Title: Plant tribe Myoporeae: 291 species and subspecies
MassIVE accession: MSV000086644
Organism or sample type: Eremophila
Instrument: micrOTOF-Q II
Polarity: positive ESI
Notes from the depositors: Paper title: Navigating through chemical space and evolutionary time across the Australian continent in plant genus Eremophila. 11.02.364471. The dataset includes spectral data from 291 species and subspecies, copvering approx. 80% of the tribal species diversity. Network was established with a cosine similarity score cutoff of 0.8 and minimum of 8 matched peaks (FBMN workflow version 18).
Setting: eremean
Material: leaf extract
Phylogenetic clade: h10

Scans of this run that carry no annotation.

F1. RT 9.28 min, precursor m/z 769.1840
Peak m/z, rel_int
167.0322, 19
177.0537, 64
178.0556, 8
285.0752, 100
286.0786, 17
291.0851, 29
309.1054, 7
461.1111, 52
462.1151, 19
769.1907, 17

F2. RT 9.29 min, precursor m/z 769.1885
Peak m/z, rel_int
97.0286, 17
167.0315, 24
177.0548, 84
178.0611, 11
285.0755, 100
286.0711, 17
291.0906, 17
461.1122, 74
462.0979, 14
769.1911, 20

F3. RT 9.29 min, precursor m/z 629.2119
Peak m/z, rel_int
149.0969, 11
167.1121, 2
293.1446, 4
301.0719, 100
302.0713, 17
311.1604, 4
339.1446, 2
611.2089, 15
612.2143, 6
613.2151, 4

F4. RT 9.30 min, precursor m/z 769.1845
Peak m/z, rel_int
97.0301, 12
167.0345, 15
177.0546, 63
178.0595, 9
285.0757, 100
286.0784, 21
291.0831, 27
461.1047, 79
462.1091, 14
769.1905, 19

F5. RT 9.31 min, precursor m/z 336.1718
Peak m/z, rel_int
83.0486, 69
84.0493, 9
188.1027, 9
190.1223, 19
192.1042, 100
193.1030, 24
196.0900, 10
220.0987, 10
238.1064, 100
239.1107, 9

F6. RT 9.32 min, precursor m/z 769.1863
Peak m/z, rel_int
97.0264, 10
145.0270, 6
167.0355, 21
177.0549, 77
285.0760, 100
286.0845, 21
291.0883, 19
309.1036, 7
461.1114, 70
462.1111, 12

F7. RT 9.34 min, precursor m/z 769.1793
Peak m/z, rel_int
97.0270, 16
167.0323, 19
177.0563, 68
285.0776, 100
286.0815, 16
291.0888, 26
292.0922, 10
461.1082, 43
462.1043, 28
769.1861, 20

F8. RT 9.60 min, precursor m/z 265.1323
Peak m/z, rel_int
79.0555, 10
83.0490, 100
84.0535, 7
107.0503, 13
121.0619, 15
125.0574, 61
149.0596, 8
163.0723, 7
164.1136, 8
167.0724, 42

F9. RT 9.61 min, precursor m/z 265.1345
Peak m/z, rel_int
79.0544, 6
81.0706, 5
83.0484, 100
84.0534, 6
107.0485, 7
121.0634, 10
125.0611, 39
149.0575, 6
167.0720, 37
168.0719, 4

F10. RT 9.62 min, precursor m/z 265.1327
Peak m/z, rel_int
79.0520, 6
81.0688, 5
83.0489, 100
97.0679, 7
107.0483, 6
121.0655, 15
125.0583, 47
149.0600, 6
167.0695, 38
168.0725, 5

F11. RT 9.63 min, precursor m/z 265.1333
Peak m/z, rel_int
79.0553, 4
81.0683, 4
83.0481, 100
84.0527, 8
107.0488, 9
121.0647, 10
125.0604, 29
126.0665, 4
149.0567, 6
167.0708, 24

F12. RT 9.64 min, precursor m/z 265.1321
Peak m/z, rel_int
79.0553, 7
83.0488, 100
107.0513, 7
107.0864, 6
119.0879, 5
121.0642, 12
125.0588, 36
147.0790, 6
167.0703, 39
168.0741, 4

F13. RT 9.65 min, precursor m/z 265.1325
Peak m/z, rel_int
79.0523, 10
81.0690, 6
83.0488, 100
84.0511, 10
95.0120, 7
107.0520, 11
121.0634, 16
125.0590, 40
147.0831, 10
167.0710, 31

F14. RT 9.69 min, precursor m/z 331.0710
Peak m/z, rel_int
83.0458, 7
95.0833, 4
119.0814, 4
121.0983, 4
131.0893, 3
133.1002, 5
147.0820, 4
230.1146, 3
316.0583, 100
317.0502, 15

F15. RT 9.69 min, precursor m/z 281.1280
Peak m/z, rel_int
83.0491, 100
84.0503, 9
105.0694, 57
133.0641, 27
135.0776, 8
161.0587, 36
161.1316, 7
163.0749, 6
179.0694, 6
189.1298, 6

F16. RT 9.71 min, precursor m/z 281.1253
Peak m/z, rel_int
83.0490, 100
84.0518, 6
105.0704, 32
106.0706, 4
133.0651, 23
135.0822, 7
161.0600, 26
163.0726, 10
179.0716, 5
189.1265, 4

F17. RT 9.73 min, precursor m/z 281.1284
Peak m/z, rel_int
83.0485, 100
84.0511, 6
105.0699, 50
107.0837, 5
133.0654, 20
161.0628, 25
163.0735, 7
167.0684, 16
179.0699, 9
189.1244, 6

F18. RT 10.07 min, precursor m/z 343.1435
Peak m/z, rel_int
95.0863, 44
231.0654, 46
232.0705, 11
243.0640, 38
244.0733, 100
245.0774, 31
257.0789, 8
325.1429, 42
326.1440, 9
327.1573, 8

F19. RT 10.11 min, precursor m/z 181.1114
Peak m/z, rel_int
77.0378, 10
79.0548, 8
91.0547, 8
93.0689, 21
105.0689, 9
107.0858, 22
119.0842, 8
125.0591, 100
126.0624, 8
163.1050, 7

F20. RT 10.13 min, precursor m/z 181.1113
Peak m/z, rel_int
68.9981, 4
77.0385, 8
79.0557, 9
91.0536, 10
93.0694, 14
105.0724, 6
107.0855, 17
125.0594, 100
126.0628, 5
135.1188, 5

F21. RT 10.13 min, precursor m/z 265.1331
Peak m/z, rel_int
83.0491, 100
85.0613, 8
91.0546, 10
105.0688, 6
117.0690, 9
135.0795, 24
163.0756, 12
165.0966, 8
201.1349, 5
201.1700, 5

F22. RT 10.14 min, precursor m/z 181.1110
Peak m/z, rel_int
68.9967, 7
77.0388, 10
91.0545, 9
93.0693, 14
107.0861, 13
119.0848, 6
121.1025, 5
125.0595, 100
126.0626, 7
135.1161, 6

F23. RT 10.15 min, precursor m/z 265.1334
Peak m/z, rel_int
83.0497, 100
84.0495, 4
91.0537, 4
107.0847, 4
117.0693, 6
119.0826, 13
135.0794, 19
163.0739, 9
164.0853, 4
249.1758, 4

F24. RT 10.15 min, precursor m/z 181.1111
Peak m/z, rel_int
77.0389, 7
79.0541, 7
91.0543, 9
93.0700, 13
105.0716, 4
107.0849, 12
119.0876, 5
121.1033, 5
125.0597, 100
126.0655, 5

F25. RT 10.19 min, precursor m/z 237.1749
Peak m/z, rel_int
97.0664, 15
111.0817, 59
135.0815, 11
147.1203, 24
163.1127, 24
189.1269, 37
204.1500, 100
205.1515, 12
219.1737, 86
220.1782, 11

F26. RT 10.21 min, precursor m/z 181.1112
Peak m/z, rel_int
77.0395, 9
79.0530, 20
91.0537, 14
93.0696, 25
105.0709, 10
107.0867, 28
119.0850, 11
121.1031, 9
125.0589, 100
135.1165, 16

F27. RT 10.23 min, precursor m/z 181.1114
Peak m/z, rel_int
79.0543, 23
91.0548, 13
93.0699, 39
95.0842, 16
105.0683, 15
107.0869, 39
119.0872, 16
121.1019, 18
125.0598, 100
135.1192, 18

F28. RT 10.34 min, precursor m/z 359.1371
Peak m/z, rel_int
95.0876, 37
231.0674, 48
297.0362, 19
303.0489, 34
325.1339, 18
328.0573, 66
331.0449, 66
332.0486, 18
345.0608, 44
346.0721, 100

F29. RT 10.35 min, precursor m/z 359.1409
Peak m/z, rel_int
95.0852, 89
231.0685, 95
245.0821, 35
303.0496, 57
325.1423, 49
328.0563, 61
331.0491, 68
345.0515, 58
345.1003, 24
346.0673, 100

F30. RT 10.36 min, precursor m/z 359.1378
Peak m/z, rel_int
67.0515, 17
95.0858, 100
231.0680, 99
297.0455, 17
311.0446, 16
325.1468, 19
328.0576, 63
331.0507, 43
345.0619, 33
346.0714, 57

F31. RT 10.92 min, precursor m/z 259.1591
Peak m/z, rel_int
159.0808, 58
171.0797, 35
173.0953, 23
175.1116, 20
184.0879, 31
185.0939, 32
189.1284, 51
199.1117, 69
212.1157, 18
213.1287, 100

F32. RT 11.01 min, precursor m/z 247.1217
Peak m/z, rel_int
57.0726, 4
77.0387, 5
83.0486, 100
84.0516, 5
85.0643, 13
95.0126, 38
95.0509, 4
123.0467, 5
145.0782, 5
163.0740, 8

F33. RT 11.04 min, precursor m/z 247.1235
Peak m/z, rel_int
83.0487, 100
85.0632, 13
91.0546, 8
95.0116, 28
117.0679, 14
119.0875, 12
123.0482, 10
135.0820, 20
163.0750, 17
191.0692, 10

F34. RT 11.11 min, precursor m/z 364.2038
Peak m/z, rel_int
83.0488, 34
178.1473, 6
202.1187, 5
218.1561, 15
219.1567, 6
220.1308, 100
221.1431, 17
266.1369, 42
267.1473, 20
267.2120, 6

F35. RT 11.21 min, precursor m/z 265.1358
Peak m/z, rel_int
79.0592, 4
83.0491, 100
84.0501, 4
85.0642, 4
91.0560, 5
107.0862, 5
117.0699, 9
119.0834, 7
135.0814, 13
163.0735, 15

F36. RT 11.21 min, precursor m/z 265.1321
Peak m/z, rel_int
81.0705, 6
83.0486, 100
84.0527, 5
85.0641, 6
91.0498, 5
117.0718, 8
119.0855, 11
125.0577, 4
135.0816, 19
163.0746, 22

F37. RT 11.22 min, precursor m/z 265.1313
Peak m/z, rel_int
83.0484, 100
91.0535, 4
117.0692, 6
119.0837, 10
127.0449, 3
135.0826, 19
163.0753, 15
164.0825, 4
165.1105, 3
177.1654, 4

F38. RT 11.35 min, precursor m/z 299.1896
Peak m/z, rel_int
91.0537, 50
131.0849, 100
133.1042, 22
145.1004, 21
157.1002, 18
158.1091, 20
159.1145, 31
186.1393, 27
187.1479, 18
200.1579, 19

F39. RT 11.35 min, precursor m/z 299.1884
Peak m/z, rel_int
91.0544, 28
131.0858, 100
132.0886, 16
133.0983, 19
145.0992, 18
157.1005, 17
158.1090, 17
186.1387, 26
187.1449, 22
200.1557, 28

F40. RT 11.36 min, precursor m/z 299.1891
Peak m/z, rel_int
91.0544, 35
95.0857, 20
131.0846, 100
133.1030, 19
145.1013, 22
157.0995, 20
158.1080, 35
159.1175, 33
186.1390, 35
200.1568, 32

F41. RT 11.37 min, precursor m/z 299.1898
Peak m/z, rel_int
91.0557, 31
131.0841, 100
133.1009, 16
143.0838, 16
145.0997, 16
157.1038, 19
158.1092, 18
159.1173, 23
185.1270, 16
186.1391, 23

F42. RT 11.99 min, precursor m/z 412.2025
Peak m/z, rel_int
83.0479, 100
135.1121, 6
266.1501, 13
268.1309, 24
293.1449, 5
312.1682, 7
314.1371, 23
314.2037, 11
366.2048, 8

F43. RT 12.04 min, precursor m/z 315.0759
Peak m/z, rel_int
81.0673, 7
109.1011, 5
121.0967, 6
133.0963, 8
147.0764, 7
213.1293, 8
231.1428, 6
299.2222, 5
300.0633, 100
301.0644, 25

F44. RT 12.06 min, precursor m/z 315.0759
Peak m/z, rel_int
95.0928, 3
119.0856, 5
129.0671, 4
145.0981, 4
147.0809, 3
147.1163, 5
168.0114, 4
213.1287, 7
300.0627, 100
301.0669, 17

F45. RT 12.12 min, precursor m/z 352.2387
Peak m/z, rel_int
137.0964, 10
161.1315, 16
213.1615, 14
231.1687, 10
233.1528, 9
253.1927, 8
271.2030, 21
289.2158, 100
290.2181, 23
317.2095, 12

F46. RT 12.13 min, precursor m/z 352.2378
Peak m/z, rel_int
159.1190, 7
161.1324, 16
179.1419, 6
213.1629, 16
271.2040, 19
281.1922, 6
289.2154, 100
290.2197, 24
299.2009, 10
317.2154, 7

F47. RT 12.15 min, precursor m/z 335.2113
Peak m/z, rel_int
95.0855, 43
119.0859, 26
137.0956, 25
161.1324, 70
179.1430, 21
213.1670, 42
231.1746, 23
271.2059, 61
289.2166, 100
290.2232, 20

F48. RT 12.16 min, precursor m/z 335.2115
Peak m/z, rel_int
81.0694, 21
95.0855, 38
119.0860, 24
121.1003, 23
161.1322, 57
213.1631, 43
231.1758, 19
271.2051, 42
289.2163, 100
290.2190, 20

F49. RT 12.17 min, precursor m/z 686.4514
Peak m/z, rel_int
289.2164, 6
290.2195, 3
317.2072, 11
318.2068, 2
335.2215, 100
335.3331, 3
336.2256, 19
337.2300, 6
352.2489, 29
353.2523, 14

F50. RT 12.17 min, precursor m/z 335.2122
Peak m/z, rel_int
81.0703, 23
95.0857, 32
119.0846, 21
123.1164, 22
137.0958, 23
161.1321, 54
213.1646, 46
231.1737, 24
271.2030, 48
289.2170, 100

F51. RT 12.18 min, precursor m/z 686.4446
Peak m/z, rel_int
289.2238, 8
317.2103, 11
317.2554, 5
319.2310, 2
335.2229, 100
336.2289, 16
337.2220, 3
352.2494, 25
353.2594, 9

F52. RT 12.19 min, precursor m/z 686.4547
Peak m/z, rel_int
289.2110, 6
290.2182, 2
317.2119, 9
318.2152, 5
335.2201, 100
336.2229, 21
337.2354, 2
352.2434, 35
353.2516, 9
511.2305, 3

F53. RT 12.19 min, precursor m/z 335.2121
Peak m/z, rel_int
95.0865, 35
119.0862, 28
123.1168, 22
137.0965, 25
161.1314, 63
213.1655, 46
231.1713, 25
271.2042, 47
289.2157, 100
290.2187, 27

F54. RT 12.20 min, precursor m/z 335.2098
Peak m/z, rel_int
95.0859, 33
119.0872, 25
123.1174, 29
137.0951, 30
161.1325, 66
213.1621, 47
231.1723, 30
271.2039, 49
289.2177, 100
290.2173, 26

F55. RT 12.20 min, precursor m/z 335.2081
Peak m/z, rel_int
81.0692, 30
95.0858, 50
119.0847, 28
123.1163, 35
137.0956, 37
161.1327, 79
213.1651, 43
231.1730, 33
271.2027, 67
289.2156, 100

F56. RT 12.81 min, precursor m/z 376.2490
Peak m/z, rel_int
126.0541, 30
153.0631, 18
208.1372, 19
209.1246, 65
218.1273, 20
292.2041, 58
293.1907, 47
294.2484, 22
302.1862, 100
303.1940, 37

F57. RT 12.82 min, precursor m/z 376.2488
Peak m/z, rel_int
209.1317, 41
210.1208, 14
275.1711, 28
292.2021, 100
293.1847, 68
294.1851, 15
302.1871, 75
303.1888, 24
357.1484, 9
359.2636, 10

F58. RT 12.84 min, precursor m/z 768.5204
Peak m/z, rel_int
376.2595, 100
377.2628, 36
378.2651, 6
393.2836, 98
394.2852, 23
395.2845, 7
395.3391, 5

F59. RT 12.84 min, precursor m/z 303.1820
Peak m/z, rel_int
79.0536, 8
93.0702, 10
95.0858, 12
105.0698, 8
107.0849, 7
109.1075, 6
133.1025, 17
135.0799, 100
159.1133, 6
301.2150, 6

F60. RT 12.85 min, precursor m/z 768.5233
Peak m/z, rel_int
209.7664, 3
376.2585, 100
377.2609, 24
378.2649, 6
393.2825, 64
393.4389, 3
394.2841, 18
394.3506, 4
614.9935, 3

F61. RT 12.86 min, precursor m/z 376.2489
Peak m/z, rel_int
209.1292, 35
210.1166, 6
218.1289, 9
275.1862, 10
292.2000, 82
293.1865, 69
294.1889, 15
302.1859, 100
303.1893, 19
358.2495, 25

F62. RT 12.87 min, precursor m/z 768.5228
Peak m/z, rel_int
376.2568, 100
377.2630, 23
393.2856, 69
394.2879, 14
395.2896, 7
476.4589, 3

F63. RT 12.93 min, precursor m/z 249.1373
Peak m/z, rel_int
81.0691, 5
83.0488, 33
91.0546, 3
93.0700, 4
95.0128, 100
96.0163, 5
119.0849, 8
121.1006, 7
129.0704, 6
147.0800, 25

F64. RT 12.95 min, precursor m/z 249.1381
Peak m/z, rel_int
79.0544, 4
81.0700, 4
83.0482, 34
93.0694, 3
95.0127, 100
96.0159, 5
119.0851, 8
121.1008, 6
129.0687, 5
147.0806, 23

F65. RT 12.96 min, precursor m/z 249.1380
Peak m/z, rel_int
79.0543, 4
81.0700, 4
83.0486, 36
91.0537, 4
93.0696, 3
95.0126, 100
96.0161, 4
119.0853, 7
121.1010, 6
147.0793, 22

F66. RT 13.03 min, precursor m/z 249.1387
Peak m/z, rel_int
79.0533, 3
83.0488, 33
91.0538, 3
93.0702, 4
95.0126, 100
96.0148, 4
119.0859, 6
121.1013, 6
129.0686, 5
147.0803, 21

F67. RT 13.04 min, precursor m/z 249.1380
Peak m/z, rel_int
81.0700, 4
83.0489, 32
91.0542, 4
93.0700, 3
95.0127, 100
96.0164, 5
119.0858, 7
121.1002, 6
129.0698, 4
147.0806, 22

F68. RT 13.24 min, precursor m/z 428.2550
Peak m/z, rel_int
95.0487, 45
113.0957, 54
175.1466, 28
191.1437, 44
201.1259, 100
219.1374, 51
237.1447, 27
297.1727, 64
315.1978, 35
375.2162, 35

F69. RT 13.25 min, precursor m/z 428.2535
Peak m/z, rel_int
95.0502, 53
95.0847, 26
113.0963, 48
191.1425, 56
201.1272, 100
219.1374, 52
237.1472, 28
297.1741, 82
315.1948, 41
375.2136, 36

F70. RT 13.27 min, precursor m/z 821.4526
Peak m/z, rel_int
113.0989, 21
297.1730, 44
309.1710, 18
315.1902, 22
333.2046, 14
357.2022, 16
375.2164, 100
376.2189, 23
393.2260, 48
411.2349, 12

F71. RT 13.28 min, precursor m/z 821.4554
Peak m/z, rel_int
113.0955, 26
231.1369, 14
297.1704, 68
298.1812, 14
315.1920, 33
333.2117, 26
375.2136, 100
376.2156, 21
393.2321, 41
394.2291, 20

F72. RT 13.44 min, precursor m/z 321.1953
Peak m/z, rel_int
67.0537, 32
93.0701, 71
105.0710, 58
107.0864, 71
109.1008, 100
133.1000, 35
135.1169, 70
145.1014, 73
159.1178, 60
201.1621, 58

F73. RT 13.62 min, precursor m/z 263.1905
Peak m/z, rel_int
81.0703, 46
93.0699, 83
95.0859, 82
107.0845, 100
109.1028, 53
121.1003, 53
133.0994, 43
135.1180, 49
147.1144, 50
203.1815, 45

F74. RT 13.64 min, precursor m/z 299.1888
Peak m/z, rel_int
143.0843, 66
145.0985, 26
155.0841, 28
169.1029, 30
183.1199, 100
185.1314, 55
197.1306, 32
229.1203, 48
253.1934, 95
254.1973, 27

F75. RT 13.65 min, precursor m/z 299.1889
Peak m/z, rel_int
143.0837, 44
145.1004, 33
155.0867, 24
169.1022, 28
171.1165, 32
183.1151, 99
185.1313, 51
197.1314, 30
229.1212, 49
253.1954, 100

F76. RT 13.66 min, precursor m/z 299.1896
Peak m/z, rel_int
131.0865, 25
143.0854, 43
145.1000, 33
169.1037, 24
183.1174, 100
185.1313, 40
197.1290, 32
229.1279, 27
253.1946, 95
254.1967, 31

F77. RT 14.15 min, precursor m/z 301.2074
Peak m/z, rel_int
81.0683, 15
93.0688, 21
95.0857, 18
105.0690, 27
119.0867, 14
133.0994, 21
145.1013, 17
201.1612, 16
213.1275, 100
214.1328, 18

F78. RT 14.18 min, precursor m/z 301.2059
Peak m/z, rel_int
93.0698, 13
119.0842, 9
147.1163, 9
159.0809, 10
171.0793, 9
173.1289, 10
199.1129, 9
213.1276, 100
214.1299, 17
227.1444, 18

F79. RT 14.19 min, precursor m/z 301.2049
Peak m/z, rel_int
147.1173, 12
159.0790, 10
171.0809, 16
185.0937, 11
199.1127, 8
201.1280, 8
201.1604, 8
213.1277, 100
214.1315, 16
227.1433, 14

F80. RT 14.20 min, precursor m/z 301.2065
Peak m/z, rel_int
81.0695, 8
93.0686, 8
133.1000, 8
171.0802, 8
185.0961, 12
201.1249, 11
213.1275, 100
214.1310, 11
227.1414, 11
283.2035, 8

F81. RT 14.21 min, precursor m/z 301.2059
Peak m/z, rel_int
119.0849, 8
147.1174, 8
159.1131, 7
171.0811, 9
185.0993, 12
213.1280, 100
214.1309, 10
227.1413, 11
227.1723, 10
283.2020, 7

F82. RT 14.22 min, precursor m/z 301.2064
Peak m/z, rel_int
95.0862, 11
121.1006, 6
145.1009, 6
159.0806, 11
185.0958, 14
185.1228, 6
199.1093, 7
213.1282, 100
214.1315, 18
227.1439, 12

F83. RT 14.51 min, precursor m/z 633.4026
Peak m/z, rel_int
213.1638, 8
263.1747, 11
263.2212, 6
271.2065, 28
281.1903, 100
282.1907, 32
299.1989, 75
300.2027, 26
317.2135, 59
318.2179, 14

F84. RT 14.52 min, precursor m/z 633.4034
Peak m/z, rel_int
215.1346, 4
263.1801, 12
271.2040, 25
272.2065, 6
281.1900, 100
282.1911, 19
299.1989, 74
300.2022, 12
317.2108, 45
318.2091, 10

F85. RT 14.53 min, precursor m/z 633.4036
Peak m/z, rel_int
213.1602, 8
263.1761, 15
271.2054, 26
272.2073, 5
281.1891, 100
282.1908, 29
299.1994, 89
300.2050, 15
317.2107, 52
318.2083, 8

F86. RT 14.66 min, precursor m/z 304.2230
Peak m/z, rel_int
79.0534, 24
81.0692, 55
93.0699, 75
95.0847, 49
107.0852, 67
109.1013, 29
121.1018, 100
135.1185, 32
149.1315, 81
229.1923, 27

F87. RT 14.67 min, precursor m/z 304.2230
Peak m/z, rel_int
79.0545, 23
81.0691, 48
93.0698, 67
95.0858, 37
107.0859, 68
109.1012, 24
121.1016, 100
135.1160, 46
149.1321, 74
229.1963, 25

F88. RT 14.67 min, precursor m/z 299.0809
Peak m/z, rel_int
95.0839, 11
105.0704, 11
145.1040, 8
147.1137, 7
159.1187, 11
167.0361, 10
256.0728, 52
257.0846, 10
284.0658, 100
285.0684, 16

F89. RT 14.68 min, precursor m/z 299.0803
Peak m/z, rel_int
93.0689, 17
119.0839, 12
123.1164, 9
145.0987, 15
167.0375, 11
255.2104, 10
256.0724, 60
257.0771, 9
284.0679, 100
285.0674, 23

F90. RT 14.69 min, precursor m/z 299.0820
Peak m/z, rel_int
93.0674, 23
95.0846, 19
107.0864, 16
119.0851, 27
135.1164, 22
145.1026, 14
159.1139, 21
256.0706, 81
284.0661, 100
285.0696, 26

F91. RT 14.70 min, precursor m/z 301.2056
Peak m/z, rel_int
81.0707, 23
93.0692, 36
95.0848, 40
105.0706, 21
107.0868, 24
121.1014, 52
133.1020, 22
135.1156, 25
149.1314, 29
299.0927, 100

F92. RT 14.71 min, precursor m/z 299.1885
Peak m/z, rel_int
81.0681, 24
93.0693, 52
95.0855, 26
105.0681, 25
143.0829, 24
147.1153, 24
159.1192, 26
256.0715, 70
257.0706, 27
284.0698, 100

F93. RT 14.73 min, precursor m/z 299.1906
Peak m/z, rel_int
93.0714, 55
95.0861, 100
105.0694, 76
131.0853, 51
133.0990, 47
145.1012, 70
147.1142, 66
159.1154, 80
185.1324, 60
284.0706, 65

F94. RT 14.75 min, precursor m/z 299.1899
Peak m/z, rel_int
93.0700, 81
95.0859, 63
105.0714, 52
119.0860, 53
131.0842, 67
133.1001, 52
145.1035, 91
159.1173, 100
199.1483, 61
200.1601, 55

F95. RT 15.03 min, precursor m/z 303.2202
Peak m/z, rel_int
109.1005, 9
159.0799, 14
161.0959, 22
173.0949, 21
175.1110, 100
176.1170, 16
201.1277, 25
215.1457, 12
229.1573, 10
285.2183, 10

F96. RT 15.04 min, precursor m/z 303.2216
Peak m/z, rel_int
147.0813, 8
159.0808, 13
161.0952, 27
173.0977, 21
175.1103, 100
176.1145, 14
187.1119, 9
201.1271, 39
215.1409, 11
229.1567, 11

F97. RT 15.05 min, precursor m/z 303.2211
Peak m/z, rel_int
159.0813, 10
161.0952, 26
173.0975, 16
175.1117, 100
176.1130, 11
187.1116, 18
201.1275, 29
215.1416, 15
229.1543, 10
285.2217, 13

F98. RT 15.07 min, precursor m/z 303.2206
Peak m/z, rel_int
121.0622, 11
159.0822, 12
161.0941, 19
173.0956, 21
175.1112, 100
176.1166, 15
187.1139, 11
201.1267, 28
215.1390, 10
285.2209, 12

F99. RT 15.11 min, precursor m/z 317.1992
Peak m/z, rel_int
95.0854, 20
105.0699, 44
109.0990, 17
119.0853, 100
121.1003, 23
131.0851, 17
145.1003, 48
147.1143, 16
159.1149, 39
187.1489, 18

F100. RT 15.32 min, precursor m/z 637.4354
Peak m/z, rel_int
119.0845, 5
135.1166, 7
173.1346, 6
219.1390, 9
227.1761, 5
255.2111, 92
256.2106, 18
283.2035, 14
301.2157, 100
302.2169, 25

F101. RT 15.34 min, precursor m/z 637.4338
Peak m/z, rel_int
119.0860, 5
135.1166, 7
173.1366, 5
219.1372, 6
227.1800, 5
255.2104, 98
256.2140, 16
283.2065, 10
301.2162, 100
302.2195, 20

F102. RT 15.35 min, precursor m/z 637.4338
Peak m/z, rel_int
119.0856, 6
135.1160, 7
173.1334, 6
219.1383, 7
227.1805, 5
255.2104, 90
256.2144, 17
283.2038, 11
301.2163, 100
302.2209, 21

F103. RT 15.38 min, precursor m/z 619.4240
Peak m/z, rel_int
119.0877, 32
135.1145, 21
145.1004, 19
159.1176, 17
173.1326, 37
227.1762, 25
255.2099, 58
256.2112, 21
301.2156, 100
302.2165, 24

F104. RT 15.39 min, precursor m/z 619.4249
Peak m/z, rel_int
119.0840, 35
145.1026, 16
159.1212, 13
173.1296, 49
219.1398, 18
255.2102, 77
256.2133, 18
283.2142, 17
301.2166, 100
302.2238, 28

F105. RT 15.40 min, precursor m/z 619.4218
Peak m/z, rel_int
119.0843, 44
159.1148, 16
163.1486, 13
173.1331, 38
219.1344, 15
227.1786, 16
255.2113, 100
283.2013, 15
301.2167, 70
302.2157, 20

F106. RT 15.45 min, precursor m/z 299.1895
Peak m/z, rel_int
95.0861, 18
105.0692, 18
107.0843, 13
119.0849, 19
145.1013, 19
147.1159, 16
159.1155, 14
199.1488, 13
213.1633, 16
255.2096, 100

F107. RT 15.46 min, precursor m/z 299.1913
Peak m/z, rel_int
95.0861, 20
105.0703, 18
107.0860, 17
119.0860, 20
121.0996, 14
145.1021, 19
147.1155, 20
159.1169, 21
213.1659, 14
255.2104, 100

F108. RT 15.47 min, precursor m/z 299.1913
Peak m/z, rel_int
81.0686, 12
95.0856, 18
105.0709, 16
119.0858, 16
133.1005, 16
145.1009, 21
147.1180, 16
159.1184, 16
199.1448, 11
255.2107, 100

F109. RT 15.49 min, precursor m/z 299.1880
Peak m/z, rel_int
81.0695, 19
95.0862, 21
105.0701, 19
119.0857, 20
145.1009, 29
147.1168, 18
159.1169, 20
199.1471, 21
227.1806, 14
255.2099, 100

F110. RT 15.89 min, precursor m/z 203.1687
Peak m/z, rel_int
81.0680, 30
91.0547, 49
93.0698, 41
95.0858, 41
105.0708, 100
107.0860, 33
109.0986, 21
119.0848, 52
133.0998, 42
147.1163, 47

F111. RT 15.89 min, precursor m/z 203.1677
Peak m/z, rel_int
67.0546, 31
79.0529, 31
81.0705, 33
91.0536, 51
93.0705, 25
95.0853, 26
105.0689, 100
119.0865, 47
133.1016, 42
147.1154, 72

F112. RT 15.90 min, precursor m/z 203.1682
Peak m/z, rel_int
79.0536, 20
81.0700, 27
91.0545, 39
93.0697, 24
95.0864, 24
105.0691, 100
107.0851, 24
119.0856, 58
133.1008, 51
147.1172, 62

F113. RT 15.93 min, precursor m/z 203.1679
Peak m/z, rel_int
79.0539, 19
81.0700, 29
91.0542, 44
93.0695, 22
95.0858, 28
105.0702, 100
109.1011, 20
119.0853, 60
133.1013, 42
147.1170, 53

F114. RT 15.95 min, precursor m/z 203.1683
Peak m/z, rel_int
79.0545, 15
81.0695, 26
91.0542, 38
93.0695, 21
95.0855, 26
105.0699, 100
109.1012, 15
119.0850, 55
133.1012, 41
147.1165, 51

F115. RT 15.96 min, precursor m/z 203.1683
Peak m/z, rel_int
67.0541, 18
81.0696, 21
91.0541, 34
93.0696, 19
95.0853, 23
105.0696, 100
107.0853, 17
119.0852, 51
133.1010, 43
147.1164, 47

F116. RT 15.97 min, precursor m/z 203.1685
Peak m/z, rel_int
79.0542, 17
81.0697, 25
91.0543, 39
93.0694, 20
95.0857, 25
105.0700, 100
109.1010, 18
119.0853, 54
133.1009, 48
147.1170, 53

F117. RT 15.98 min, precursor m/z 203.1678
Peak m/z, rel_int
81.0700, 21
91.0546, 36
93.0703, 19
95.0854, 22
105.0700, 100
107.0856, 16
109.1012, 15
119.0853, 52
133.1014, 43
147.1171, 50

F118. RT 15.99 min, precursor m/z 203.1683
Peak m/z, rel_int
67.0541, 20
81.0695, 29
91.0543, 40
93.0700, 20
95.0856, 26
105.0699, 100
107.0851, 19
119.0854, 53
133.1009, 41
147.1168, 57
